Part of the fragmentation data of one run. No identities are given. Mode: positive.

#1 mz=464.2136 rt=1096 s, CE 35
145.048|14 162.912|28 189.148|6 231.124|15 248.999|12 271.094|9 285.088|100 288.809|10 325.021|54 446.232|15

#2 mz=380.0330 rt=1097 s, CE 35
311.922|100

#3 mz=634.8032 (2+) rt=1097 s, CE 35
221.225|7 386.280|62 387.282|10 472.312|10 474.349|8 543.744|7 574.400|15 598.248|15 616.293|100 617.444|23

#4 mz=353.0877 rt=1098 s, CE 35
163.059|38 181.020|100

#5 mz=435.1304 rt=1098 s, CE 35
273.097|100

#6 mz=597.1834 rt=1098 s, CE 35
195.034|6 273.214|100 297.157|9 315.073|25 348.312|6 381.154|9 399.193|17 417.061|72 435.036|91 578.965|20

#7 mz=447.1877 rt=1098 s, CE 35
254.097|58 271.233|15 285.123|32 355.191|16 381.084|20 401.158|27 406.092|16 417.196|15 429.226|100 438.495|27

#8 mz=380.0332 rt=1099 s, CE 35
311.928|100

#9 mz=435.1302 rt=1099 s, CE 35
273.083|100

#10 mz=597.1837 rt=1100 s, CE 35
273.119|100 297.262|9 315.029|22 339.179|10 381.086|9 398.995|13 417.081|74 434.984|82 459.170|7 579.086|18

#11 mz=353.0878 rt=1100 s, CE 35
163.088|40 181.036|100

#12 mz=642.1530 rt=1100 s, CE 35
273.131|83 297.227|4 315.102|9 339.136|4 381.102|5 485.012|6 503.014|12 520.938|100

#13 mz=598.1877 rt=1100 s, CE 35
273.086|73 316.170|21 349.966|31 417.073|25 418.129|100 435.977|75 509.100|39 523.135|44 575.557|32 580.084|73

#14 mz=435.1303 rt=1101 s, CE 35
273.099|100 417.066|3

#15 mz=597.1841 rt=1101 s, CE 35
273.181|100 297.195|12 315.107|15 339.197|14 348.293|7 380.998|15 399.200|14 416.970|81 435.031|80 579.006|25

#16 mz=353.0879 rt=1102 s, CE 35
163.032|36 181.027|100

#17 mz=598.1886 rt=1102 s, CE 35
196.086|35 399.830|40 436.000|51 476.940|64 516.653|37 520.833|100 525.832|39 543.684|58 580.268|41 581.061|47

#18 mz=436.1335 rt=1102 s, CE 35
273.071|42 274.078|100 418.153|9

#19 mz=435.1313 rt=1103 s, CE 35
273.131|100

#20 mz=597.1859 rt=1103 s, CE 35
273.179|12 315.073|21 348.234|12 363.266|13 417.161|30 433.102|16 435.134|100 527.897|38 537.771|15 579.204|24

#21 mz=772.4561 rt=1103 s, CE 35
592.415|21 754.435|100

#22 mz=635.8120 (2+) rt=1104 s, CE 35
387.122|12 423.180|11 436.263|9 473.112|9 521.305|8 574.576|9 575.386|94 581.373|10 617.369|100 618.492|20

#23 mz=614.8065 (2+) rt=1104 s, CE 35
239.159|30 272.717|16 290.296|66 308.196|28 352.203|45 448.404|29 449.262|70 451.780|15 552.373|14 596.369|100

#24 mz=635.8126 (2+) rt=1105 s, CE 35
256.307|6 387.253|8 473.252|4 574.509|7 575.341|50 581.423|7 606.191|5 617.392|100 618.543|12 680.849|5

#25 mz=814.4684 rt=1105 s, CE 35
574.330|26 605.241|6 616.341|3 634.347|100

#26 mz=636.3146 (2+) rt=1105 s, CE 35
342.187|11 474.172|7 521.767|12 527.843|5 575.509|8 576.494|31 581.938|16 618.318|100 791.427|9 848.292|5

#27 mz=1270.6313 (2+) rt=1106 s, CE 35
1072.527|3 1090.428|100

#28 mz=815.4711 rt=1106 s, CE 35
574.405|5 575.393|13 606.255|4 617.443|4 634.535|29 635.401|100 755.295|3

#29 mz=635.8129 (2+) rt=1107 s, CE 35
255.386|7 256.313|5 415.368|4 473.616|4 481.341|3 482.302|6 575.468|52 606.022|6 617.374|100 618.400|19

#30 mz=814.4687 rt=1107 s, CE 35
574.338|26 605.252|7 634.346|100

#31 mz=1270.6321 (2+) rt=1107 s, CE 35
1090.446|100

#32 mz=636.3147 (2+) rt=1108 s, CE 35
342.273|17 474.234|11 545.792|9 576.406|13 581.549|9 591.887|9 601.107|9 617.669|26 618.408|100 872.483|13

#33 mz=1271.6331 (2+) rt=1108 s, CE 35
1090.484|100 1091.473|54

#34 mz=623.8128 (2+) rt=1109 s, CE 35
302.428|21 411.237|100 434.060|12 461.367|21 467.394|16 535.537|17 568.350|14 569.267|22 591.204|36 607.486|22

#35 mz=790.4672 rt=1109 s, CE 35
465.239|9 471.408|5 495.924|6 553.967|8 610.257|10 651.469|7 661.283|5 668.323|18 700.693|7 772.337|100

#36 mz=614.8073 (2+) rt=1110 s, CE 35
272.131|15 421.406|8 432.649|9 443.514|10 448.438|18 449.243|25 467.300|9 478.176|8 594.669|9 596.571|100

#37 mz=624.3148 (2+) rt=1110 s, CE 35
369.399|9 396.814|7 412.394|5 422.941|8 477.795|15 543.879|28 592.293|6 606.432|13 754.517|8 1210.545|100

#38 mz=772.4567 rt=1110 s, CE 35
592.464|19 754.423|100

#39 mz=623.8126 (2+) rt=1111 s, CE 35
347.252|21 375.228|21 411.217|100 412.116|13 440.869|18 461.195|21 466.439|18 559.224|16 591.240|35 605.149|66

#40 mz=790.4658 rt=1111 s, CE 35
754.205|4 772.416|100

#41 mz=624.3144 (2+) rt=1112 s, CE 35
189.222|33 411.320|21 462.279|36 481.425|22 591.086|19 606.405|100 607.409|34 1048.528|21 1086.648|50 1210.581|33

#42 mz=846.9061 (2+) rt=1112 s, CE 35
522.248|36 684.228|100 756.642|33 763.443|33 765.172|26 772.288|56 773.083|38 802.400|81 822.120|87 828.192|67

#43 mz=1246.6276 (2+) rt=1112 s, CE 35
592.395|4 610.437|8 772.426|4 1209.911|5 1210.584|71 1228.446|100

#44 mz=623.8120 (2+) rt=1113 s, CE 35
376.171|21 379.287|18 411.267|100 436.294|36 460.886|20 477.372|22 522.313|29 580.279|23 605.186|56 606.381|47

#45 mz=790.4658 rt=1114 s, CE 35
754.431|4 772.341|100

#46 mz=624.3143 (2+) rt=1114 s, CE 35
189.217|16 358.035|25 376.222|16 381.341|9 412.322|14 413.330|21 462.008|39 606.266|100 607.157|30 615.478|11

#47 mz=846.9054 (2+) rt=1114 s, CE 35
598.332|17 683.764|16 772.287|18 772.954|15 775.193|18 794.773|18 822.273|100 824.056|18 828.376|34 1033.425|18

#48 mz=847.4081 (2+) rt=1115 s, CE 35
542.456|20 685.097|28 741.124|28 776.111|25 812.384|22 817.888|29 822.489|100 823.395|28 833.469|22 1103.987|24

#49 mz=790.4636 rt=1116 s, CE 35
610.280|3 754.367|8 772.331|100

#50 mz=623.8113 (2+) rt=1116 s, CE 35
256.178|45 376.046|55 379.452|25 411.258|100 412.334|26 436.148|32 461.209|24 553.598|27 605.192|79 606.305|64

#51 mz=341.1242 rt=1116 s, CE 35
161.079|100 178.925|26 222.136|26 235.019|27 278.124|53 295.363|44 297.213|63 313.123|46 322.862|59 331.728|45

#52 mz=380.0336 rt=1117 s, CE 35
311.959|100

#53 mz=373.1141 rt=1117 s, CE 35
169.091|12 179.026|13 196.919|40 205.168|13 225.111|13 242.119|100 302.232|9 337.156|12 355.129|99 356.209|19

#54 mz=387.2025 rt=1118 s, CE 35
149.149|10 165.177|5 189.138|7 207.153|81 225.049|53 267.071|7 333.122|11 341.290|7 351.206|30 368.973|100

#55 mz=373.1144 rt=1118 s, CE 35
169.112|12 179.169|15 188.128|8 196.934|13 204.864|9 225.050|16 242.077|100 258.197|10 355.086|71 356.005|14

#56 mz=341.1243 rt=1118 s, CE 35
161.129|74 179.230|21 226.154|15 254.966|14 280.994|15 297.083|24 299.720|15 311.910|31 323.090|100 331.789|35

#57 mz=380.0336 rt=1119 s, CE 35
311.934|100

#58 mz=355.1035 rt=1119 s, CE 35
105.094|9 158.970|6 169.016|6 179.145|100 215.146|7 219.151|8 221.091|45 235.041|6 319.096|16 336.984|19

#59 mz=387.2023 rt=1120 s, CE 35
149.141|8 207.139|100 225.140|37 231.117|11 270.061|14 280.226|7 298.229|7 332.659|6 351.291|18 369.160|52

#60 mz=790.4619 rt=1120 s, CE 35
709.061|4 754.380|6 772.386|100

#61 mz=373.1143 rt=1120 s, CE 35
179.028|8 188.189|19 197.149|15 205.151|9 225.201|16 242.190|100 258.027|7 302.229|11 355.082|69 356.039|7

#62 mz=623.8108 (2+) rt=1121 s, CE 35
256.101|71 376.128|100 411.266|33 460.117|14 461.074|17 504.094|35 538.150|57 577.076|18 605.061|20 606.212|72

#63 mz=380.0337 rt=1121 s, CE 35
311.978|100

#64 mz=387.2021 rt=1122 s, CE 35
149.144|10 165.182|5 189.134|10 203.200|8 207.140|100 224.971|46 270.057|13 309.223|5 323.261|6 369.124|50

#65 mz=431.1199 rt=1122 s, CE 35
161.053|18 251.214|16 255.294|47 256.127|23 269.242|100 273.165|37 383.348|18 384.306|26 413.249|50 414.443|39

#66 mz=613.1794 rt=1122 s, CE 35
289.204|51 398.326|19 399.391|24 400.424|30 433.034|48 448.206|100 450.170|42 451.077|77 594.465|64 595.364|25

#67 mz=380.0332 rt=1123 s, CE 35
311.947|100

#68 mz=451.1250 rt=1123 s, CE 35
249.167|4 289.105|100 297.139|5 355.090|9 385.135|5 397.047|5 407.193|6 415.035|5 432.406|10 433.134|19

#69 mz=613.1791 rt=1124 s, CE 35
289.190|25 397.089|12 399.280|13 400.316|17 433.210|26 448.204|65 450.401|40 451.148|48 594.444|100 595.352|26

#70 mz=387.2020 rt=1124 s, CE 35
189.138|19 207.204|100 225.151|38 231.227|16 261.198|19 309.247|16 322.267|16 356.694|18 359.001|19 369.186|67

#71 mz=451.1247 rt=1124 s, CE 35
289.186|100 296.871|3 317.132|4 385.197|5 393.378|7 397.129|4 407.192|11 415.012|10 432.298|17 433.262|23

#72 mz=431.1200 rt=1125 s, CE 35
251.213|67 255.311|19 269.101|100 273.282|17 274.315|24 383.172|33 384.323|35 412.500|24 413.283|65 414.009|14

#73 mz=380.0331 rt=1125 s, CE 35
311.912|100

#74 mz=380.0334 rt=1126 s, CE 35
311.940|100

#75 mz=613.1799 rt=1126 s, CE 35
289.121|5 398.318|5 399.421|7 400.336|5 432.832|7 448.287|27 451.345|13 594.370|100 595.309|27

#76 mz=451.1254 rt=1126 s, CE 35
289.224|100 355.055|5 365.200|14 393.308|52 397.212|6 407.316|40 414.930|12 423.074|7 432.308|41 433.209|28

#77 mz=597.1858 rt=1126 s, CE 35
285.168|5 315.142|14 339.113|9 369.082|5 381.119|17 399.111|16 416.999|59 434.984|100 578.502|5 579.232|5

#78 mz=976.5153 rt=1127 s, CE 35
574.412|9 592.363|8 634.368|3 754.414|10 916.365|100

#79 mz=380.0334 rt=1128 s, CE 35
311.988|100

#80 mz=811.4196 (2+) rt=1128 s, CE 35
666.263|15 680.472|54 722.830|15 736.780|100 737.472|34 788.305|20 793.623|11 1164.643|12 1165.515|19 1222.530|10

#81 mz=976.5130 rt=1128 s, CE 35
574.337|9 592.496|8 634.456|3 754.421|8 916.391|100

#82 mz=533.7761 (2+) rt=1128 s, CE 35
353.226|23 372.101|50 384.318|25 386.257|32 404.076|23 405.162|22 489.484|24 497.477|32 515.156|100 516.143|33

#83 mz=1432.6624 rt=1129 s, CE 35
754.571|5 916.444|4 1030.310|6 1048.479|5 1210.403|9 1270.491|4 1372.489|100 1414.597|3

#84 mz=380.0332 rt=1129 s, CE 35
311.983|100

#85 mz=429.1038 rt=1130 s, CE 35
267.047|36 273.243|17 319.239|25 347.722|42 362.879|87 369.181|47 385.397|20 410.473|42 411.252|100 417.167|25

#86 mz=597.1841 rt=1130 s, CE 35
273.090|7 315.138|11 339.022|12 369.029|6 381.037|11 399.180|12 417.048|63 435.020|100 578.610|10 579.269|5

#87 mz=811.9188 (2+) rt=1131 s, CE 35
666.268|11 680.629|52 681.422|9 723.348|10 736.298|13 737.249|100 737.931|27 788.830|22 1165.505|14 1166.451|14

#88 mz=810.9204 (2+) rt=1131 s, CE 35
665.807|17 679.810|54 680.458|54 722.638|23 736.296|94 736.960|100 788.028|28 793.172|18 1164.420|30 1165.543|18

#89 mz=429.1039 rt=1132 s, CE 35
180.143|18 261.039|23 267.152|57 315.125|24 374.722|17 385.337|38 405.747|20 410.365|51 411.344|100 419.707|31

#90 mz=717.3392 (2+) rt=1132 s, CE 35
226.189|27 325.128|30 436.070|29 453.213|20 490.305|38 524.314|24 552.356|100 604.365|19 673.228|17 699.224|29

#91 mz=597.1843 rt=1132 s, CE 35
273.136|6 315.114|14 339.240|9 369.073|6 381.121|7 399.033|11 417.060|39 434.895|100 578.552|6 579.290|6

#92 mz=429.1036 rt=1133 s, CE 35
267.309|21 299.263|15 335.981|16 362.863|17 378.195|16 383.189|24 385.366|27 397.201|24 410.341|16 411.292|100

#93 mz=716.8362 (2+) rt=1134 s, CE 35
536.176|36 552.318|59 554.241|41 586.770|38 635.894|34 673.440|37 677.006|50 678.339|47 698.119|100 819.610|53

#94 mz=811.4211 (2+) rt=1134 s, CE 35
666.205|15 680.214|51 680.919|15 723.197|11 736.789|100 737.389|29 788.327|20 793.710|10 1165.466|21 1222.525|9

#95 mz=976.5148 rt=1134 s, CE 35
574.489|9 592.391|8 634.303|4 754.445|11 916.403|100 958.499|3

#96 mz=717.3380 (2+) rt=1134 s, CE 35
393.402|31 439.576|21 552.219|57 553.544|27 555.240|42 628.308|20 681.124|22 690.399|24 699.267|100 765.429|20

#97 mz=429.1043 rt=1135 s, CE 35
179.146|8 267.240|15 271.291|22 308.259|15 347.038|29 362.908|10 383.197|25 410.322|23 411.381|100 415.893|22

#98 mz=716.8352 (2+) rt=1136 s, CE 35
453.449|18 468.281|47 552.643|33 553.554|26 588.271|34 690.306|22 698.580|100 764.384|28 864.494|27 1082.596|19

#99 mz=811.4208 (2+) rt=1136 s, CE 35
666.189|13 680.354|56 723.063|14 736.423|28 737.180|100 788.451|25 794.084|8 1066.385|8 1164.478|9 1165.478|17

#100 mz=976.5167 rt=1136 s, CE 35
574.391|9 592.432|14 634.500|3 652.360|3 753.797|3 754.477|11 915.656|21 916.414|100 958.643|3

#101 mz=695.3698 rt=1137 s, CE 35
221.160|7 222.112|72 236.199|3 293.260|100 457.247|26 474.281|57 513.364|16 531.332|42 677.341|14 678.369|48

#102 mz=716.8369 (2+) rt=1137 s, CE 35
392.410|34 534.342|26 552.278|29 554.151|34 563.418|35 678.306|28 698.138|100 808.548|27 818.006|32 863.495|70

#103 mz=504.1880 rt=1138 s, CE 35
342.157|100 486.242|8

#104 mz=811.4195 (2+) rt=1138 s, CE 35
666.377|12 680.252|37 681.007|13 723.031|12 736.954|100 788.371|15 793.715|11 1164.679|6 1165.545|15 1222.558|6

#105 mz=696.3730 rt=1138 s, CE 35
222.140|91 223.204|41 293.200|100 294.272|72 458.355|38 474.188|26 475.349|62 532.291|68 678.524|43 679.508|58

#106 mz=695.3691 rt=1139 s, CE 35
221.257|6 222.202|68 236.237|4 293.211|100 457.348|27 474.273|47 513.374|13 531.330|51 677.368|17 678.456|42

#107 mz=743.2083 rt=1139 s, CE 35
303.065|100 434.992|8 449.028|5 464.991|19 579.209|5 580.637|4 581.329|4 596.953|11 611.005|17

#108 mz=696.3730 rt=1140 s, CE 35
222.052|100 223.134|33 293.198|100 294.297|57 458.350|28 474.252|29 475.296|54 532.404|51 678.326|31 679.362|57

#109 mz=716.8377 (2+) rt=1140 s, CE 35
554.176|95 555.456|54 683.856|26 698.276|100 699.363|29 701.917|54 705.974|30 862.512|21 894.152|22 987.043|24

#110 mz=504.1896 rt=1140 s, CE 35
342.159|100 486.203|7

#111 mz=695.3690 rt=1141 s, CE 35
221.153|7 222.115|87 236.052|4 293.315|100 457.298|27 474.281|51 513.303|19 531.296|52 677.503|19 678.446|43

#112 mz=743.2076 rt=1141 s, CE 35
303.143|100 345.233|4 435.059|11 449.093|4 465.023|16 579.196|3 581.118|4 596.459|4 597.183|12 610.897|19

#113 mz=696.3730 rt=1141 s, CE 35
222.076|88 223.212|39 293.169|100 294.268|70 458.246|32 474.215|36 475.265|58 532.327|58 678.436|31 679.489|70

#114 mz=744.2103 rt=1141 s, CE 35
303.109|100 304.154|76 465.026|18 465.983|16 581.553|10 597.187|10 597.958|10 611.906|27 677.819|24 726.115|16

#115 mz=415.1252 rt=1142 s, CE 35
119.109|10 239.036|10 304.989|13 313.201|11 323.094|15 353.825|19 356.802|21 374.969|12 397.068|100 404.401|18

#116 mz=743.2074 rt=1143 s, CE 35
303.146|100 369.283|5 435.093|15 449.359|5 464.891|20 579.268|9 581.079|5 596.917|17 610.884|22 724.983|14

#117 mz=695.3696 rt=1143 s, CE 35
221.195|7 222.226|78 236.187|4 293.225|100 457.208|32 474.278|45 513.321|16 531.311|54 677.448|16 678.460|35

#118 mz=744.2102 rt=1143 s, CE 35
303.089|100 304.189|58 435.181|14 465.064|17 466.087|16 597.017|21 597.991|25 610.845|18 612.027|22 726.160|14

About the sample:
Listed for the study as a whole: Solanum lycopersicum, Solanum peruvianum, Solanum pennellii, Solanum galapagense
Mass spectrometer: LTQ-FT (Thermo Fisher Scientific)
This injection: organism: Solanum pimpinellifolium; cultivar: LA1589; tissue: fruit
Title: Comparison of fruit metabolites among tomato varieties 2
